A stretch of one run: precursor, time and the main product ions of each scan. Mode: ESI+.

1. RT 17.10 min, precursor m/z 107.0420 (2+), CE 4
strong (>30%): 109.0481 109.5623

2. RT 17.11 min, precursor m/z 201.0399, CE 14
strong (>30%): 114.9820
medium (5-30%): 158.9729 142.9976 125.9818 143.9937 108.0416 111.9586 115.9811 127.0233 116.9815 115.9932 128.0225 172.0957 143.0358 142.9682 118.9183 184.0709 159.9681 141.9555 141.0988 124.9673 128.0461 129.0450 100.9283 100.8902
weak (<5%): 118.9905 173.1298 130.9868

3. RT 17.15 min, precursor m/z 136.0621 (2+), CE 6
strong (>30%): 136.0590
medium (5-30%): 138.0515 108.0864 107.0473 138.0110 119.0323
weak (<5%): 120.0337 109.0962

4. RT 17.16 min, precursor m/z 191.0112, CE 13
strong (>30%): 132.9709 150.9391 131.9270 148.9423 114.9830
medium (5-30%): 102.0874 100.9534 149.9407 131.9467 121.0202 107.0579 130.9677 105.0675 144.1008 109.9235 172.9846 150.9672 101.0042 107.0831 109.0973 144.0634
weak (<5%): 112.9625 129.9996 114.0142 116.9935 149.0649 131.0808 158.9929

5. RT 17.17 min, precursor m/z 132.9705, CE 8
strong (>30%): 113.9618 132.9703 116.9818 103.0303 107.0599 103.0925
medium (5-30%): 107.0827

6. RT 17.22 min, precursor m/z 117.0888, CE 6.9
strong (>30%): 117.0798 116.0684

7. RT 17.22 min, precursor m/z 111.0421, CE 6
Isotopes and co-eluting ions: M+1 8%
strong (>30%): 111.0420
medium (5-30%): 111.0773
weak (<5%): 110.0586 111.1289

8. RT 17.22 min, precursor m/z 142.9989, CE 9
strong (>30%): 114.9820 103.9499 143.0009
medium (5-30%): 127.0031 127.0313

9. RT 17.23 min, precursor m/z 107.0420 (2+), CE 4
strong (>30%): 109.0822 109.0283

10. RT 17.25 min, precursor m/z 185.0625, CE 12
strong (>30%): 127.0208
medium (5-30%): 128.0221 114.9799 107.0410 108.9725 129.0174
weak (<5%): 142.9966 126.9532 154.0600 142.9753 102.9248 128.9975 140.9962 125.0919 141.0458 110.0075

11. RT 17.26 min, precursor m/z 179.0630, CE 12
strong (>30%): 121.0215
medium (5-30%): 104.0065 103.0111 102.0119 122.0247 162.0491
weak (<5%): 123.0169 179.0636 161.0504 120.9347

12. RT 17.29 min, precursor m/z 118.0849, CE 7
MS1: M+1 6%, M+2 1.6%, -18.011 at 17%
strong (>30%): 118.0843

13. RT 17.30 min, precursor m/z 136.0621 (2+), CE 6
strong (>30%): 136.0585 119.0265
medium (5-30%): 101.0149 107.5455 138.0546 107.0546
weak (<5%): 107.0687 109.0488 117.0496 101.0371

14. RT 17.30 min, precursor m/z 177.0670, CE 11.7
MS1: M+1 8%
strong (>30%): 119.0258 121.0217 101.0163
medium (5-30%): 102.0118
weak (<5%): 103.0111 119.0051 120.0279

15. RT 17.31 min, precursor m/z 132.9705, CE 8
strong (>30%): 132.9713 114.9527 106.0595 108.0511 102.0880 107.0456
medium (5-30%): 107.0614 116.0114 114.9822

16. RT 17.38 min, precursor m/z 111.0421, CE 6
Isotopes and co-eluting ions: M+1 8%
strong (>30%): 111.0424
medium (5-30%): 111.0777
weak (<5%): 111.0182 111.3521 111.3852

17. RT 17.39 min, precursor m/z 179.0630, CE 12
strong (>30%): 121.0214
medium (5-30%): 162.0473 103.0117 104.0070 179.0644
weak (<5%): 123.0183 122.0218 102.0127 161.0524 120.0271 119.0263

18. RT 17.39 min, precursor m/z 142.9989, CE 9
strong (>30%): 117.0405 102.9929 102.9681 107.0834 102.0274 101.0231 113.9581 102.0504 143.0007 104.0064

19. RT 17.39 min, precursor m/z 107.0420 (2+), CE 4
strong (>30%): 109.0653
medium (5-30%): 109.0997

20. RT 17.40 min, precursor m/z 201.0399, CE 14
strong (>30%): 142.9978 114.9830 143.0260 143.0372 140.9763 127.0196 102.9935
medium (5-30%): 140.9589 114.0144 101.0165 108.0402 158.9699 161.0358 115.9780 105.0004 141.9818 143.0556 101.0511 113.9729 131.9698 100.9286 144.0238 145.0056 121.0048 142.9752 101.9810 102.0887 124.9652

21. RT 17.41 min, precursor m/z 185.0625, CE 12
strong (>30%): 127.0209
medium (5-30%): 128.0202 100.0317 129.0171 125.0095 142.9975 142.9799 129.0432
weak (<5%): 168.0411 107.0421 143.9934 114.9800 125.9818 185.0648 127.0706 125.9620 167.9663 126.9533 126.0871 113.0527 108.9961 102.9540 102.9977

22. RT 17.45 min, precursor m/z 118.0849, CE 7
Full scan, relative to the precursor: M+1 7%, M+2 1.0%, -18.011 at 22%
strong (>30%): 118.0843
weak (<5%): 101.0147

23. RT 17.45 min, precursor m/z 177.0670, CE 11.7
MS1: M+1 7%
strong (>30%): 119.0260 101.0160 121.0213
medium (5-30%): 103.0111
weak (<5%): 102.0102 160.0521 117.9869 119.0057 119.9842 107.0408 120.0291 122.0153

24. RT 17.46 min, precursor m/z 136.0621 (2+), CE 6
strong (>30%): 136.0597 119.0268
medium (5-30%): 138.0510 117.9900 107.0448 120.0416 111.0290 101.0161 119.0589
weak (<5%): 118.9380

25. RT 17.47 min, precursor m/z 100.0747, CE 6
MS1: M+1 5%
strong (>30%): 100.0830 100.1104
medium (5-30%): 100.0317

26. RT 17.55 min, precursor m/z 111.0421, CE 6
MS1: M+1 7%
strong (>30%): 111.0423
medium (5-30%): 111.0791
weak (<5%): 110.0563

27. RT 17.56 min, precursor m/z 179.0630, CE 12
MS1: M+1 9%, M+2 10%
strong (>30%): 121.0217
medium (5-30%): 162.0468 103.0110 102.0111 179.0607 122.0215
weak (<5%): 104.0074 123.0168 138.9612 161.0547

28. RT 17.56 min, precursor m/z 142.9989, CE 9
strong (>30%): 103.0318 103.9551 111.0403
medium (5-30%): 114.9793 128.0658 100.0320

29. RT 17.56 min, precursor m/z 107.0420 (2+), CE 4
strong (>30%): 108.0793 107.0472 108.0671
medium (5-30%): 108.0438 108.3420

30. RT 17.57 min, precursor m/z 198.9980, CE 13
strong (>30%): 114.9813 140.9828 140.9571 180.9845 115.9841
medium (5-30%): 156.9549 139.9813 158.9698 138.9882 159.0576 113.0157 172.0434 126.9696 110.0184 122.9469 120.9783 141.0334 128.9598 143.0340 140.0302 112.9861 142.0191 116.9931 142.9965 198.9966 138.9607 112.9639 158.9307

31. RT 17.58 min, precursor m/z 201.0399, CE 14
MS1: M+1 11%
strong (>30%): 114.9820 142.9992 143.0357 142.9758 161.0356 115.9775 113.9619 140.9789 142.0442
medium (5-30%): 101.0142 143.9941 144.0183 117.0459 100.9565 116.9818 108.0405 103.0069 127.0295 139.9841 123.0128 104.0062 124.9685 160.9655 133.0235 118.9183 141.9536 102.0127 125.0185

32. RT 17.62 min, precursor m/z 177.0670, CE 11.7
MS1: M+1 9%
strong (>30%): 119.0261 121.0217 101.0160
medium (5-30%): 102.0107 107.0403 103.0105
weak (<5%): 160.0505 118.9854 141.0461 114.9811 117.9671 161.0504 118.9716

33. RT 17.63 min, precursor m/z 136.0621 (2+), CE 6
strong (>30%): 119.0266 136.0586
medium (5-30%): 101.0162 139.0470 107.0469 138.0549 105.0269
weak (<5%): 107.0795 117.0496

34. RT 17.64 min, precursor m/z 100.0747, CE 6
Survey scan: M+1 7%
strong (>30%): 100.0822 100.0469
weak (<5%): 100.2754

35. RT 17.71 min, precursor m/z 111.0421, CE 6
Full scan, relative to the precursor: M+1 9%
strong (>30%): 111.0416
medium (5-30%): 111.0783
weak (<5%): 110.0559 110.0769

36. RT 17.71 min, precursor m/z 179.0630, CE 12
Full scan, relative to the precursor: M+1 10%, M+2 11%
strong (>30%): 121.0216
medium (5-30%): 104.0066 162.0470 103.0123
weak (<5%): 123.0179 179.0652 122.0268 161.0526 139.0336 108.0861 101.0092

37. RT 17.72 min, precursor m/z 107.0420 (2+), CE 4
strong (>30%): 107.0451 109.0494

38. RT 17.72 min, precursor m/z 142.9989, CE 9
strong (>30%): 101.9775 104.0065 128.9587 102.0619 102.0091 111.0436

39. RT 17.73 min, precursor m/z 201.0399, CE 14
strong (>30%): 114.9821 142.9983
medium (5-30%): 143.9979 115.9783 160.0517 101.0264 142.9776 135.9844 146.1118 144.0396 124.9661 143.0367 112.9643 114.9454 142.0439 118.9898 104.0061 141.0467 164.0374 102.0103 127.0202 159.0180 101.9845 143.1159 162.0485 182.9911 141.9647 111.9628

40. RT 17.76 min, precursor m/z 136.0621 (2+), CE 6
strong (>30%): 136.0591
medium (5-30%): 119.0263 107.0476 138.0509 117.0459 118.9791 101.0237

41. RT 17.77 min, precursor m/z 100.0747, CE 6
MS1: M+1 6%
strong (>30%): 100.0811
medium (5-30%): 100.0365

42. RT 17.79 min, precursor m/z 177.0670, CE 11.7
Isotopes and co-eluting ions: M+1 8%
strong (>30%): 119.0259 121.0222
medium (5-30%): 101.0160 107.0415 102.0114
weak (<5%): 118.9887 108.0378 160.0518 161.0500 119.0052 114.9817

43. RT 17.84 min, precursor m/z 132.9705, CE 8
strong (>30%): 101.0336 116.9931 102.9680 113.9618 108.0404
medium (5-30%): 117.0459

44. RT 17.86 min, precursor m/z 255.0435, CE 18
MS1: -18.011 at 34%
strong (>30%): 138.9614 140.9567 198.9971 197.0019 180.9877
medium (5-30%): 178.9911 120.9510 179.9881 122.9461
weak (<5%): 160.9808 158.9668 162.9760 126.9841 139.9623 155.9722 116.1022 114.9801 156.9734

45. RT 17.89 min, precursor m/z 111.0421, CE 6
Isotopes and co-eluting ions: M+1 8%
strong (>30%): 111.0419
medium (5-30%): 111.0775

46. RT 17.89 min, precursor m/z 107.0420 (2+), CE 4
strong (>30%): 109.0768 109.0234

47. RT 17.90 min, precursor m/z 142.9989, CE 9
strong (>30%): 102.0097 128.0460 100.0733
medium (5-30%): 102.9225

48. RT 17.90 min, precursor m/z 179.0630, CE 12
strong (>30%): 121.0213
medium (5-30%): 103.0119 123.0167 179.0632 119.0260
weak (<5%): 162.0475 122.0224 102.0125 120.0278 142.0412 101.0163 104.0073

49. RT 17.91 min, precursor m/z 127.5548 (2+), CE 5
strong (>30%): 130.1555 111.0774 129.0733 129.9923 110.0221

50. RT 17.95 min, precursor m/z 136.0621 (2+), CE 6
strong (>30%): 111.0034 110.0588 107.0451 101.0170 118.0246 109.0744
medium (5-30%): 119.0399 119.0209 116.9931

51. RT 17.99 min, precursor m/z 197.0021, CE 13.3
strong (>30%): 138.9887 138.9624
medium (5-30%): 120.9512 178.0623 105.0678 112.9827 179.9879 121.0201 180.0064 114.9454 116.0111 136.0548 140.9550 142.9758 138.0536 136.9931 110.0586 141.0468 110.9884 142.9525 197.0013 143.0481 154.0469 111.9814 137.0298 126.9771 113.9618 124.9908

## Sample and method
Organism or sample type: Homo sapiens
Instrument: Agilent 6550 QTOF
Sample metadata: material: follicular fluid; method: RPLC positive mode; clinical group: unexplained infertility; sample source: Follicular fluid; fertility status: UI
Title: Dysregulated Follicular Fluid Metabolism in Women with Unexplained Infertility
